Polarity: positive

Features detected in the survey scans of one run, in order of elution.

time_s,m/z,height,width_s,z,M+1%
633,141.967,6.8e1,9,-,-
633,130.000,9.1e0,3,-,-
633,119.060,7.1e0,2,-,-
634,169.994,1.5e1,5,-,-
634,128.958,4.3e1,7,-,-
634,100.510,3.6e1,5,-,-
634,182.984,3.2e1,3,-,-
634,303.887,1.3e1,5,-,-
636,143.965,3.1e1,7,-,-
636,128.955,3.5e1,10,-,-
638,102.509,8.1e0,3,-,-
639,130.968,6.3e1,4,-,-
639,143.957,2.5e1,4,-,-
639,145.954,2.3e1,8,-,-
639,184.987,5.7e1,4,-,-
640,101.074,2.5e1,16,-,-
641,241.900,2.7e1,5,-,-
641,113.018,2.2e1,11,-,-
641,519.295,1.1e1,3,-,-
641,165.987,9.1e0,4,-,-
641,170.980,3.0e0,4,-,-
641,102.093,9.0e0,3,-,-
641,147.955,7.5e0,3,-,-
642,149.975,1.0e1,5,-,-
642,115.969,2.0e1,6,-,-
643,113.969,4.0e1,6,-,-
643,154.983,3.0e1,4,-,-
644,130.971,6.8e1,5,-,-
644,158.004,2.7e1,7,-,-
644,172.978,1.5e1,3,-,-
645,140.999,1.6e1,3,-,-
646,148.985,3.0e0,5,-,-
646,139.028,1.1e1,5,-,-
646,408.800,5.1e0,3,-,-
646,102.499,5.1e0,5,-,-
647,158.011,2.3e1,3,-,-
647,518.346,2.1e1,3,-,-
647,113.965,4.2e1,6,-,-
647,130.023,1.2e1,4,-,-
648,149.951,9.1e0,4,-,-
648,147.978,9.1e0,4,-,-
649,111.595,5.1e0,5,-,-
649,141.963,7.2e1,15,-,-
650,114.016,1.0e1,3,-,-
650,110.521,9.1e0,4,-,-
650,113.028,1.9e1,3,-,-
650,115.970,1.4e1,3,-,-
651,142.981,1.4e1,5,-,-
651,213.881,3.0e0,4,-,-
652,112.966,1.1e1,12,-,-
652,102.102,4.5e0,4,-,-
652,184.992,7.1e1,10,-,-
652,187.970,1.5e1,4,-,-
653,287.893,4.1e0,5,-,-
653,113.962,3.6e1,3,-,-
653,286.926,7.1e0,5,-,-
655,178.991,6.1e0,5,-,-
656,145.933,1.2e1,3,-,-
656,130.970,4.9e1,5,-,-
656,147.970,1.3e1,5,-,-
657,186.963,7.8e1,4,-,-
657,111.521,4.6e1,3,-,-
657,101.071,1.5e1,5,-,-
657,171.152,5.1e0,4,-,-
657,139.017,1.5e1,6,-,-
657,258.894,1.4e1,3,-,-
657,109.024,8.1e0,9,-,-
658,113.016,2.4e1,7,-,-
658,181.984,5.1e0,4,-,-
658,113.967,4.6e1,6,-,-
658,243.877,9.1e0,5,-,-
658,101.042,5.1e0,5,-,-
659,115.963,1.4e1,5,-,-
659,109.521,9.1e0,6,-,-
659,166.005,7.1e0,5,-,-
659,110.021,6.3e1,38,-,-
660,100.511,4.5e1,24,-,-
660,101.078,1.8e1,4,-,-
661,186.967,9.5e1,3,-,-
661,128.954,3.6e1,3,-,-
661,141.005,2.2e1,4,-,-
661,187.963,1.0e1,6,-,-
663,142.984,1.1e1,4,-,-
663,101.505,5.5e0,4,-,-
663,111.524,4.5e1,13,-,-
663,108.023,4.1e0,3,-,-
664,270.872,3.0e0,5,-,-
664,101.072,2.1e1,4,-,-
664,126.969,8.1e0,3,-,-
665,141.964,6.3e1,6,-,-
665,111.596,4.1e0,4,-,-
666,113.971,3.4e1,8,-,-
666,432.857,3.0e0,4,-,-
667,130.972,5.7e1,10,1,7
667,190.965,4.1e0,5,-,-
668,153.991,1.3e1,6,-,-
668,111.977,1.1e1,2,-,-
668,145.928,9.1e0,4,-,-
668,109.026,4.1e0,2,-,-
669,184.991,8.0e1,16,-,-
669,156.957,1.3e1,3,-,-
670,479.350,4.1e0,4,-,-
670,119.051,6.1e0,5,-,-
671,186.968,8.4e1,4,-,-
672,130.966,3.5e1,5,-,-
672,139.994,3.0e1,5,-,-
672,101.070,2.2e1,3,-,-
672,143.000,1.3e1,5,-,-
672,153.975,1.1e1,4,-,-
673,143.965,4.3e1,6,-,-
673,160.990,5.1e0,8,-,-
674,1014.524,5.1e0,6,-,-
675,182.980,3.9e1,6,-,-
675,187.959,1.1e1,4,-,-
675,144.996,1.0e1,6,-,-
675,111.528,4.2e1,4,-,-
675,241.888,3.4e1,5,-,-
676,128.957,2.9e1,5,-,-
676,130.014,1.0e1,4,-,-
676,126.970,8.1e0,4,-,-
676,125.970,1.0e1,5,-,-
677,102.028,1.5e1,4,-,-
677,110.531,7.1e0,3,-,-
678,258.892,1.6e1,5,-,-
678,130.973,5.4e1,6,-,-
678,119.015,3.0e0,5,-,-
679,100.511,3.4e1,5,-,-
679,101.070,2.8e1,5,-,-
679,172.986,2.2e1,3,-,-
679,139.032,1.5e1,5,-,-
680,113.017,2.2e1,8,-,-
680,163.986,5.1e0,5,-,-
681,245.858,4.1e0,5,-,-
682,112.519,2.8e1,12,-,-
682,102.086,6.1e0,3,-,-
683,186.968,9.1e1,8,-,-
683,158.013,2.5e1,6,-,-
683,113.020,2.2e1,3,-,-
683,357.269,1.1e1,6,-,-
683,109.528,5.1e0,3,-,-
683,141.964,6.8e1,7,-,-
683,313.902,8.1e0,3,-,-
684,110.022,7.6e1,12,-,-
684,165.974,1.0e1,4,-,-
685,245.868,5.4e0,4,-,-
685,139.039,8.1e0,4,-,-
686,100.014,1.8e1,9,-,-
686,101.077,2.5e1,3,-,-
687,140.956,1.2e1,4,-,-
687,101.015,6.1e0,9,-,-
687,147.979,9.1e0,8,-,-
688,182.984,4.9e1,4,-,-
689,154.986,3.9e1,4,-,-
689,109.017,6.1e0,8,-,-
689,172.991,1.4e1,5,-,-
689,111.754,4.1e0,5,-,-
690,115.961,1.2e1,5,-,-
690,146.973,6.7e0,5,-,-
690,101.508,4.1e0,4,-,-
692,141.965,7.7e1,7,-,-
693,130.016,1.1e1,7,-,-
693,125.962,8.7e0,6,-,-
693,109.017,6.1e0,8,-,-
693,113.017,2.8e1,4,-,-
693,539.279,6.1e0,4,-,-
693,202.952,3.1e0,4,-,-
694,165.993,2.1e1,4,-,-
694,282.909,1.3e1,5,-,-
694,195.995,1.1e1,5,-,-
694,151.987,6.1e0,7,-,-
695,184.993,7.7e1,4,-,-
695,110.022,7.6e1,9,-,-
695,166.966,3.9e0,4,-,-
695,100.511,4.2e1,16,-,-
695,128.959,2.5e1,8,-,-
695,119.060,3.0e0,4,-,-
696,139.993,2.9e1,3,-,-
696,111.964,4.5e0,6,-,-
697,145.953,2.4e1,5,-,-
697,117.971,5.1e0,5,-,-
697,101.512,6.1e0,4,-,-
698,186.971,8.3e1,7,-,-
698,113.970,3.0e1,4,-,-
698,130.977,2.8e1,4,-,-
698,101.073,2.3e1,14,-,-
698,115.970,1.2e1,5,-,-
698,100.008,9.1e0,3,-,-
699,156.966,9.6e0,7,-,-
699,109.025,7.1e0,4,-,-
699,141.957,4.4e1,4,-,-
699,128.965,2.1e1,7,-,-
699,303.881,1.2e1,5,-,-
699,306.930,6.1e0,5,-,-
700,141.964,6.4e1,4,-,-
700,140.964,2.0e1,3,-,-
700,148.958,5.1e0,5,-,-
701,223.994,3.1e1,5,-,-
701,110.520,1.1e1,8,-,-
702,111.517,3.9e1,6,-,-
702,139.028,1.0e1,5,-,-
